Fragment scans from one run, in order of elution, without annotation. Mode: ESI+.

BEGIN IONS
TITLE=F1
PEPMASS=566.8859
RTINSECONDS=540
131.1078 18
158.9653 76
226.9518 100
265.9617 16
282.2727 33
298.3512 21
300.3622 19
379.2035 16
383.2722 22
529.4437 17
563.3867 33
563.4973 17
564.3150 17
564.3793 37
END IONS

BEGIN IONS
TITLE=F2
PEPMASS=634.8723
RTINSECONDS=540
129.9890 18
158.9658 31
181.0851 20
226.9525 100
303.1454 14
311.2960 15
311.3262 20
464.3573 16
499.3247 16
526.3250 17
537.8715 17
564.3859 17
598.9240 16
632.5963 18
END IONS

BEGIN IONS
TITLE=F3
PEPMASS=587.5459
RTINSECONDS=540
154.0642 27
242.9433 27
250.8834 27
286.1504 28
301.7851 27
306.1295 39
347.2455 24
418.2619 26
421.1993 28
459.2334 23
513.4731 24
542.8914 25
585.5638 23
587.5510 100
END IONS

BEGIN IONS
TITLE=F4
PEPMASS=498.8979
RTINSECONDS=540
97.9836 28
128.9562 25
129.9851 36
144.0755 40
158.9668 57
162.9439 28
217.1342 29
226.9510 100
235.0298 33
265.9747 29
290.1675 25
292.1645 27
485.9398 29
496.3893 29
END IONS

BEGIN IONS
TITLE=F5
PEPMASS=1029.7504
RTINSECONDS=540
173.0607 27
226.9526 51
259.1057 27
262.1157 32
305.1001 35
308.1142 31
333.0992 58
351.1131 44
369.3502 26
420.8826 38
430.9118 26
745.4807 31
970.7300 31
1029.7528 100
END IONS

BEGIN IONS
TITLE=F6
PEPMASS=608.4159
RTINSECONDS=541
135.0244 10
158.9667 26
197.9819 9
225.1098 10
226.9572 10
260.0995 9
310.3101 13
317.0593 9
336.0689 10
418.8166 11
507.4646 11
542.3297 11
605.4272 26
608.4222 100
END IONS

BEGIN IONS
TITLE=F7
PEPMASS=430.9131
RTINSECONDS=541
127.8644 21
138.9730 29
158.9625 76
159.0269 23
208.0626 25
226.9621 20
311.2344 17
311.2955 18
312.2861 60
315.1795 20
385.1833 35
388.2833 18
428.3279 18
429.3167 100
END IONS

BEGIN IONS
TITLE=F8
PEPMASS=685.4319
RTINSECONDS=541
107.9660 14
123.9449 14
148.1217 16
265.9756 15
283.2584 13
298.2941 15
311.2961 14
329.2588 16
362.9287 13
422.8751 13
465.9148 14
485.3996 13
683.5524 13
685.4379 100
END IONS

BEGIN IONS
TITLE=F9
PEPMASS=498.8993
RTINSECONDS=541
132.9899 23
158.9643 100
172.1113 18
226.9437 16
239.2284 14
273.1535 19
280.1517 18
283.2484 14
292.1674 16
299.2039 22
353.1709 15
397.2529 14
431.1211 18
496.3300 21
END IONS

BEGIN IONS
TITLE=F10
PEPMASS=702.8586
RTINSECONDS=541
106.0615 12
158.9640 49
195.1076 10
201.1561 10
226.9515 100
227.9619 16
230.2392 11
243.9438 10
282.2878 10
302.2135 13
313.3131 10
358.1518 10
362.9253 16
559.4736 11
END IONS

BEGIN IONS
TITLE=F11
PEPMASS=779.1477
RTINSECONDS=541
158.9637 70
176.0687 45
197.1228 45
226.9548 100
232.9896 45
352.8082 48
502.8660 40
575.4320 46
593.8196 44
603.8043 51
709.3531 70
775.6036 42
776.5980 41
777.5651 62
END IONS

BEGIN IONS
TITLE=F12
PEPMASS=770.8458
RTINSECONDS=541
108.0865 14
158.9628 61
187.1177 13
205.1931 13
216.9257 12
226.9522 100
243.9519 13
265.9634 14
294.9322 21
346.1629 14
348.9755 13
362.9330 34
425.1456 13
752.0831 15
END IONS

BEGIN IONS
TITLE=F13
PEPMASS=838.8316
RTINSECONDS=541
158.9634 41
177.9438 16
226.9527 100
227.9497 24
228.9605 16
243.9367 16
265.9613 16
266.9717 16
362.9218 45
399.1713 14
430.9121 28
492.1671 15
634.9128 15
816.5037 14
END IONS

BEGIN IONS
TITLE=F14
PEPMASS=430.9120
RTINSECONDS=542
158.9651 29
164.1574 54
184.8806 30
199.1620 41
226.9478 37
237.1084 31
296.1950 28
309.2670 27
311.2966 100
312.3021 45
325.3691 30
339.1400 28
340.3543 42
429.3198 41
END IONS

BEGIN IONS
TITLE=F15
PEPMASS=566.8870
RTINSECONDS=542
135.0056 17
158.9626 82
159.9641 21
226.9497 100
281.2849 16
301.1481 18
310.3049 21
310.3393 17
323.1792 18
409.0044 19
435.3415 18
563.3760 19
563.7598 21
564.3737 48
END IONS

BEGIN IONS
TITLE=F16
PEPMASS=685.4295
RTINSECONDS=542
130.1610 8
149.0433 8
197.9772 8
214.7585 9
226.9535 14
259.0983 9
312.2986 9
409.9307 8
620.3915 8
621.4177 13
674.2799 8
681.4101 9
682.9332 9
685.4379 100
END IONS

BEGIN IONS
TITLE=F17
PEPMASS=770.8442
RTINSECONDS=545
216.9162 16
226.9513 20
238.9416 14
239.0339 14
311.2903 22
312.2930 14
320.8791 15
682.2468 16
682.4058 15
683.4439 19
685.4430 100
686.4416 46
687.5001 13
688.1914 14
END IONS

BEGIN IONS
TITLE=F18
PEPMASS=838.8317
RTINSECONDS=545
158.9658 21
160.9676 7
226.9520 100
227.0515 6
288.8896 6
294.9404 12
297.1995 7
314.9597 6
361.3673 6
362.9238 25
430.9150 12
566.1725 6
573.8705 6
755.9562 7
END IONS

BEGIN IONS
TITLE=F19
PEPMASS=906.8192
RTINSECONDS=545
158.9628 27
191.0803 7
221.0930 7
226.9499 100
238.8924 10
294.7546 7
294.9407 9
362.9244 19
363.9366 9
430.9125 26
499.3984 7
636.8486 8
702.8701 7
770.8699 8
END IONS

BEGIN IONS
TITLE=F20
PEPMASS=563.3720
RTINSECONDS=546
153.0869 18
158.9619 75
159.9717 16
226.9517 97
281.2982 16
282.2782 33
340.0643 15
357.1472 17
372.1617 16
394.1599 16
529.4692 16
561.4010 26
561.4909 16
563.3774 100
END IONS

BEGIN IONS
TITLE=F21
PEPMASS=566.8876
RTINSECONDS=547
114.0890 23
140.0187 17
158.9651 94
226.9513 100
227.9100 23
227.9510 26
276.0882 19
366.9161 23
373.1952 19
418.8317 18
495.8375 26
537.8969 19
563.3845 44
564.3749 34
END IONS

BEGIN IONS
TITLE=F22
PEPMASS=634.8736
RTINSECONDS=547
158.9643 45
184.9022 8
226.9510 100
227.9566 8
283.2604 7
294.9391 13
296.9901 8
311.2940 15
329.2506 10
350.1579 8
430.9381 7
488.4550 8
502.8825 9
598.9020 8
END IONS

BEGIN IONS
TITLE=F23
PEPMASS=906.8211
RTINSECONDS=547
152.0641 8
158.9619 13
226.9523 100
227.9526 15
260.9211 8
270.9795 10
281.0478 9
283.2598 8
362.9249 51
363.0794 8
430.9113 20
702.8830 12
829.8638 8
876.1478 11
END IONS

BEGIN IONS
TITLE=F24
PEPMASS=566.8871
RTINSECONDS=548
158.9652 95
226.9068 18
226.9492 100
227.9538 19
245.2345 16
310.3220 15
311.2974 18
434.8938 16
558.7955 15
563.3748 28
563.4631 18
564.3613 25
565.1140 15
565.3158 14
END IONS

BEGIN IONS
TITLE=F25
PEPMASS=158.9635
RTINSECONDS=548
119.0746 62
143.0626 51
144.0824 51
145.0780 100
146.0794 29
END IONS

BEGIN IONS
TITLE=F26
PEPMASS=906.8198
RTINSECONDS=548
158.9659 38
159.9669 16
175.9683 16
226.9524 100
261.0342 19
269.1712 18
294.9377 34
344.9860 17
350.8741 16
362.9310 39
427.8540 17
430.9199 83
498.9046 27
729.6068 16
END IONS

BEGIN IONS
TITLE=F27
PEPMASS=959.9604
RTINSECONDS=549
158.9647 27
180.2050 32
226.9510 100
242.9282 30
243.9339 28
265.9636 37
283.2688 27
292.6885 29
311.2910 37
352.9132 33
362.9331 29
408.9173 28
429.7424 26
841.4372 26
END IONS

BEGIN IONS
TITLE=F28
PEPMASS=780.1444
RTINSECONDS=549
120.0564 56
155.0564 51
158.9644 48
226.9527 100
243.9384 53
308.8797 45
320.9732 56
443.1349 46
468.3630 53
532.3005 52
573.1623 77
577.5162 51
778.5646 71
780.1452 52
END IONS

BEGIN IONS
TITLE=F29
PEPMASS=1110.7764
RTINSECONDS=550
130.0025 26
145.0614 25
155.0589 31
158.9669 28
174.9351 25
226.9526 100
242.0847 25
245.8806 37
294.9408 35
362.9297 42
378.9057 33
430.9147 76
498.8870 24
617.9570 29
END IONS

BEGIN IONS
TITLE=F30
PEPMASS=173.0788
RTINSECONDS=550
115.0566 71
130.0615 54
131.0778 46
144.0781 51
145.0734 100
152.1776 32
156.0792 43
157.0903 51
158.0989 85
159.1030 75
160.0981 51
END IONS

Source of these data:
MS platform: maXis
Preparation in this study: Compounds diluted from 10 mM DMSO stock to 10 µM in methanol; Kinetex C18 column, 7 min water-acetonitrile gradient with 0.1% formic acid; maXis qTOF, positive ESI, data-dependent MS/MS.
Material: natural product library compound MLS000728598
Run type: standard
Method: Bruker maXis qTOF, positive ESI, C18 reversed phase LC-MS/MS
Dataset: NIH Natural Products Library
